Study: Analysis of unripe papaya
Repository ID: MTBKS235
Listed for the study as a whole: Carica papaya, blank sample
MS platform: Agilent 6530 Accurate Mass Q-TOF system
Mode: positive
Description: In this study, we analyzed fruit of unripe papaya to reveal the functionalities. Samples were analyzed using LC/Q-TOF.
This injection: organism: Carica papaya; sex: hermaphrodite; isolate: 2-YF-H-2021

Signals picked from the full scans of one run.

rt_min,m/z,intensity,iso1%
1.65,225.985,5.1e4,18
1.65,183.962,2.5e4,-
1.65,312.918,1.4e4,31
1.65,268.946,1.2e4,-
1.65,284.027,7.4e3,-
1.65,270.944,6.6e3,-
1.65,83.034,5.8e3,-
1.65,67.020,5.5e3,-
1.65,400.901,5.4e3,32
1.65,269.946,5.4e3,-
1.65,442.876,5.3e3,-
1.65,114.986,4.6e3,-
1.65,399.904,4.5e3,-
1.65,410.919,4.4e3,-
1.65,428.896,4.4e3,32
1.65,70.980,4.3e3,-
1.65,138.971,3.7e3,-
1.66,198.938,5.5e4,-
1.66,256.978,1.5e4,-
1.66,255.937,1.3e4,-
1.66,328.895,5.9e3,26
1.66,257.977,3.8e3,-
1.66,152.035,2.4e4,-
1.66,66.019,1.9e4,-
1.66,185.063,1.8e4,-
1.66,214.914,1.7e4,-
1.66,251.157,8.3e3,15
1.66,426.902,6.5e3,-
1.66,167.011,5.6e3,-
1.66,440.965,4.2e3,-
1.66,640.876,3.8e3,-
1.67,153.032,2.1e4,-
1.67,184.023,6.6e3,-
1.67,185.960,4.5e3,-
1.67,69.983,4.0e3,-
1.74,309.163,1.3e4,16
1.74,158.966,5.6e3,8
1.74,246.175,3.8e3,-
1.74,326.124,9.9e3,19
1.74,110.069,5.3e3,-
1.75,130.085,1.7e4,10
1.75,147.111,5.6e4,8
1.76,164.072,8.9e4,8
1.76,156.075,6.4e4,7
1.76,102.054,2.4e4,5
1.76,318.127,6.9e3,-
1.76,300.115,3.8e3,-
1.76,175.117,9.2e4,8
1.77,189.158,4.5e4,12
1.78,227.113,3.8e3,-
1.79,194.030,3.7e3,-
1.79,223.022,3.7e3,-
1.79,213.073,1.1e4,-
1.79,320.863,7.7e3,17
1.79,231.986,6.9e3,-
1.79,302.060,4.1e3,-
1.80,251.028,1.2e4,-
1.80,140.009,5.3e3,-
1.80,488.785,3.8e3,22
1.80,265.109,3.9e3,-
1.81,710.648,8.3e3,-
1.81,526.752,7.0e3,-
1.81,274.871,6.8e3,-
1.81,712.650,5.7e3,-
1.81,442.792,5.2e3,-
1.81,794.610,5.2e3,30
1.82,290.845,1.1e5,4
1.82,122.923,8.9e4,1
1.82,206.884,5.3e4,4
1.82,542.726,5.1e4,7
1.82,458.765,3.4e4,7
1.82,626.687,1.3e4,10
1.82,546.724,6.4e3,11
1.82,878.571,5.0e3,38
1.82,376.804,4.3e3,-
1.82,543.728,3.8e3,-
1.82,374.805,8.4e3,-
1.83,218.040,3.3e4,-
1.84,628.771,1.6e4,-
1.84,546.808,5.3e3,-
1.84,292.930,2.9e4,7
1.84,376.892,1.6e4,9
1.84,460.850,1.5e4,11
1.84,630.772,7.4e3,-
1.84,380.091,2.7e4,-
1.84,546.898,8.4e3,-
1.84,266.157,7.1e3,-
1.84,390.907,6.2e3,-
1.84,714.817,5.2e3,-
1.84,306.947,5.0e3,-
1.85,208.970,1.1e5,5
1.85,462.937,1.0e4,11
1.85,476.955,5.6e3,-
1.85,560.914,4.3e3,-
1.85,632.945,4.2e3,-
1.85,378.978,6.8e4,10
1.85,222.986,3.3e4,7
1.86,392.994,3.2e4,14
1.86,262.066,2.0e4,9
1.86,548.986,1.2e4,-
1.86,563.002,1.1e4,16
1.86,733.010,6.5e3,-
1.86,718.996,5.4e3,-
1.86,296.065,5.2e3,-
1.86,550.985,4.4e3,20
1.86,541.028,3.8e3,22
1.86,171.015,5.5e4,5
1.86,162.074,3.6e4,-
1.86,180.085,2.4e4,8
1.86,371.021,5.7e3,17
1.87,185.030,8.8e4,6
1.87,167.020,8.1e3,-
1.87,222.027,5.7e3,-
1.87,326.125,4.9e3,20
1.87,342.136,4.5e4,15
1.87,419.133,5.2e3,-
1.87,304.147,5.0e3,-
1.87,337.168,4.2e3,-
1.87,169.056,3.8e3,-
1.88,333.066,3.5e4,15
1.88,224.111,2.7e4,12
1.88,287.081,7.4e3,-
1.88,206.100,8.1e3,12
1.88,301.096,6.6e3,-
1.88,449.139,4.5e3,-
1.88,433.148,7.4e3,37
1.89,133.059,7.9e5,-
1.89,87.055,5.1e4,-
1.89,134.059,4.5e4,14
1.89,347.081,1.9e4,-
1.89,447.163,6.8e3,32
1.89,116.033,4.1e4,5
1.89,184.071,2.9e4,-
1.89,74.023,1.2e4,-
1.89,220.079,6.0e3,-
1.90,315.112,5.3e3,31
1.90,243.181,1.6e4,15
1.90,463.148,7.2e3,-
1.90,104.106,5.4e3,-
1.91,259.089,2.0e4,15
1.91,88.042,8.7e3,-
1.91,295.111,1.7e5,13
1.91,149.078,1.7e4,-
1.91,268.102,8.5e3,-
1.91,258.108,7.1e3,-
1.91,278.101,5.5e3,-
1.91,147.075,1.9e6,-
1.91,130.049,1.1e6,6
1.91,84.044,6.4e4,-
1.91,277.101,3.3e4,-
1.91,101.070,1.1e4,-
1.91,203.147,4.6e3,-
1.92,297.114,4.4e3,-
1.93,477.162,3.9e3,-
1.94,74.059,6.9e3,-
1.94,148.071,1.4e5,-
1.95,120.064,3.9e4,-
1.95,291.116,3.2e4,-
1.95,262.101,1.0e4,15
1.95,102.055,8.7e3,7
1.95,268.108,6.9e3,13
1.96,309.126,4.3e5,-
1.96,511.157,9.5e3,40
1.96,166.052,5.0e3,-
1.96,609.131,4.3e3,44
1.96,252.105,1.0e4,15
1.96,265.103,4.1e3,-
1.97,310.126,6.5e4,19
1.97,497.141,9.6e3,42
1.97,234.095,7.7e3,-
1.97,282.113,2.8e4,-
1.97,283.110,3.8e3,-
1.98,248.110,2.1e4,14
1.98,279.116,9.2e3,-
1.98,266.121,1.7e5,11
1.98,292.108,8.2e3,-
1.98,475.173,1.4e5,-
1.99,476.167,4.8e4,23
1.99,462.177,1.8e4,23
1.99,432.167,1.3e4,22
1.99,264.104,8.0e3,-
1.99,707.202,5.7e3,46
1.99,446.182,9.2e3,19
1.99,448.163,7.8e3,-
2.00,490.172,5.5e4,19
2.00,276.116,2.8e4,-
2.00,219.024,1.1e4,-
2.00,129.064,1.0e4,-
2.00,739.153,5.5e3,31
2.00,241.153,3.7e3,-
2.00,381.076,6.4e4,-
2.01,192.054,6.6e3,-
2.01,637.223,3.8e3,-
2.01,180.084,3.2e4,-
2.01,99.043,5.3e3,-
2.02,365.101,8.1e3,-
2.02,383.078,7.1e3,13
2.02,127.038,4.6e4,-
2.02,525.161,2.7e4,53
2.02,696.218,2.7e4,69
2.02,343.120,2.3e4,-
2.02,289.086,1.7e4,-
2.02,704.207,1.2e4,58
2.02,204.085,8.8e3,-
2.02,69.033,7.1e3,-
2.02,867.273,6.7e3,76
2.02,522.197,5.9e3,-
2.02,362.595,3.9e3,-
2.03,325.109,5.5e4,16
2.03,145.048,3.3e4,-
2.03,533.150,1.3e4,43
2.03,160.095,1.2e4,-
2.03,541.138,1.1e4,41
2.03,382.079,8.7e3,-
2.03,138.053,8.4e5,8
2.03,360.147,1.7e5,14
2.03,198.095,2.2e4,10
2.03,85.028,2.1e4,7
2.03,712.193,9.0e3,59
2.03,177.060,7.7e3,-
2.03,205.114,5.4e3,-
2.03,200.043,5.0e3,-
2.03,115.038,3.7e3,-
2.03,163.058,2.7e4,-
2.03,307.099,6.6e3,-
2.03,271.079,4.4e3,-
2.04,458.182,1.6e4,22
2.04,275.100,1.5e4,-
2.04,354.105,2.6e4,39
2.04,273.081,2.2e4,35
2.04,97.028,7.3e3,-
2.04,161.091,6.2e3,-
2.05,116.070,3.2e5,6
2.05,70.065,3.4e4,-
2.05,362.094,1.1e4,-
2.05,355.105,7.4e3,10
2.05,274.084,6.2e3,-
2.06,147.021,2.5e4,-
2.06,805.175,6.7e3,-
2.06,370.081,6.1e3,-
2.06,272.084,3.8e3,-
2.06,281.069,1.0e4,23
2.06,363.114,3.9e3,-
2.06,162.075,4.9e3,-
2.08,183.048,8.1e3,-
2.08,411.094,3.8e3,-
2.08,539.188,3.8e3,-
2.08,112.074,1.7e4,-
2.09,175.106,5.3e5,8
2.09,260.109,4.3e3,-
2.09,134.079,3.7e4,8
2.09,129.100,5.8e3,-
2.09,295.108,5.7e3,-
2.10,337.157,4.2e4,18
2.10,278.120,2.0e4,-
2.10,131.116,6.9e3,-
2.10,463.063,3.6e3,31
2.11,349.203,3.8e3,-
2.12,293.165,4.9e3,-
2.12,162.108,4.0e3,-
2.12,319.146,5.2e3,23
2.13,244.090,5.1e3,-
2.16,193.068,7.4e3,-
2.16,296.130,2.7e4,-
2.17,150.075,9.7e3,16
2.17,256.079,8.5e3,-
2.17,129.054,3.8e3,-
2.18,148.075,4.2e3,-
2.18,306.133,4.0e3,-
2.18,119.017,3.8e3,-
2.19,174.075,1.9e4,-
2.19,207.050,4.0e3,-
2.20,224.076,7.1e3,-
2.20,305.131,2.3e4,-
2.20,242.084,1.1e4,-
2.20,263.017,7.1e3,-
2.21,205.115,3.9e3,-
2.22,189.037,5.4e3,-
2.22,212.109,3.7e3,-
2.25,141.957,7.2e3,-
2.25,137.062,4.6e3,-
2.25,189.121,4.5e3,-
2.26,110.008,5.2e3,-
2.26,136.060,6.2e4,-
2.27,158.965,4.0e3,-
2.28,249.069,2.2e4,13
2.28,152.055,2.2e4,-
2.28,503.113,3.8e3,-
2.29,391.069,4.6e3,24
2.29,126.054,4.5e3,-
2.30,502.111,1.6e4,-
2.30,408.095,6.9e3,-
2.30,207.146,4.8e3,-
2.30,262.126,6.0e4,-
2.30,216.121,1.6e4,-
2.30,408.191,4.9e3,-
2.31,280.137,2.1e5,12
2.31,244.119,4.2e3,-
2.31,174.110,1.5e4,-
2.31,240.071,5.2e3,-
2.31,238.089,4.7e3,-
2.31,210.058,4.2e3,-
2.32,118.085,2.6e5,6
2.32,72.081,1.0e5,5
2.32,146.091,9.7e3,-
2.32,141.017,6.3e3,-
2.32,219.126,4.4e3,-
2.32,212.125,4.3e3,22
2.32,130.086,1.8e4,8
2.32,177.037,1.4e4,-
2.32,242.135,8.0e3,-
2.32,264.094,6.9e3,-
2.32,342.136,6.3e3,26
2.32,381.180,5.0e3,-
2.32,263.087,5.6e4,-
2.32,218.135,6.3e3,-
2.35,306.995,8.4e3,-
2.35,146.014,5.0e3,-
2.35,425.037,8.9e3,-
2.36,130.999,6.4e3,-
2.37,322.966,1.1e4,-
2.37,277.969,5.9e3,-
2.37,441.015,5.2e3,16
2.37,291.017,3.9e4,23
2.37,321.959,1.7e4,-
2.37,154.003,8.9e3,14
2.39,148.074,3.7e3,-
2.41,123.010,7.2e3,-
2.42,256.125,2.2e4,-
2.43,229.972,1.1e4,-
2.44,172.974,4.5e3,-
2.44,388.987,4.0e3,-
2.45,152.017,4.2e3,-
2.45,254.967,3.9e3,-
2.47,274.089,3.5e4,-
2.47,275.096,5.4e3,-
2.47,238.069,4.4e3,-
2.47,222.059,6.7e3,-
2.48,152.021,4.5e3,-
2.53,198.023,4.6e3,-
2.54,127.070,6.6e3,-
2.55,203.001,5.0e3,-
2.67,308.088,1.5e4,-
2.69,123.054,8.7e3,-
2.71,312.108,9.2e3,15
2.76,200.126,2.5e4,13
2.81,150.057,1.4e4,-
2.81,151.036,4.1e3,-
2.82,127.026,4.2e3,-
2.82,133.053,4.0e3,-
2.86,202.177,4.1e3,18
2.87,226.142,1.1e5,14
2.88,129.017,5.2e3,-
2.89,229.152,1.2e4,11
2.89,210.058,8.2e3,-
2.89,175.021,4.2e3,-
2.90,314.095,5.7e3,-
2.93,135.042,5.6e3,-
2.93,259.090,3.4e4,14
2.93,344.131,2.3e4,19
2.93,244.151,4.3e3,-
2.94,130.048,3.9e5,6
2.94,268.102,4.0e4,14
2.94,84.044,1.7e4,-
2.94,113.033,5.4e3,-
2.94,381.183,5.4e3,-
2.94,229.972,4.9e3,-
2.94,327.063,4.7e3,-
2.94,219.132,4.1e3,-
2.94,123.043,5.4e3,-
2.94,198.023,5.1e3,-
2.94,127.032,4.7e3,-
2.95,202.142,1.4e5,10
2.95,182.080,1.2e5,10
2.95,165.053,2.2e4,-
2.95,136.073,2.1e4,10
2.95,284.096,1.7e4,-
2.95,241.152,1.4e4,-
2.95,289.054,7.0e3,-
2.95,213.121,6.5e3,-
2.95,326.121,4.3e3,-
2.95,269.154,4.2e3,-
2.95,422.220,4.1e3,-
2.95,184.129,3.9e3,-
2.96,294.152,1.9e5,13
2.96,276.142,4.8e4,16
2.96,176.090,2.4e4,11
2.97,390.208,4.0e3,-
2.99,86.096,7.1e4,6
3.00,132.101,3.1e5,6
3.11,229.156,1.2e4,16
3.11,228.157,4.3e4,-
3.22,342.137,6.7e3,-
3.25,132.101,2.6e5,7
3.25,86.096,5.3e4,7
3.35,228.157,1.4e4,15
3.36,184.058,4.4e3,-
3.54,325.065,4.8e3,22
3.54,107.049,8.0e3,-
3.56,304.137,2.7e4,15
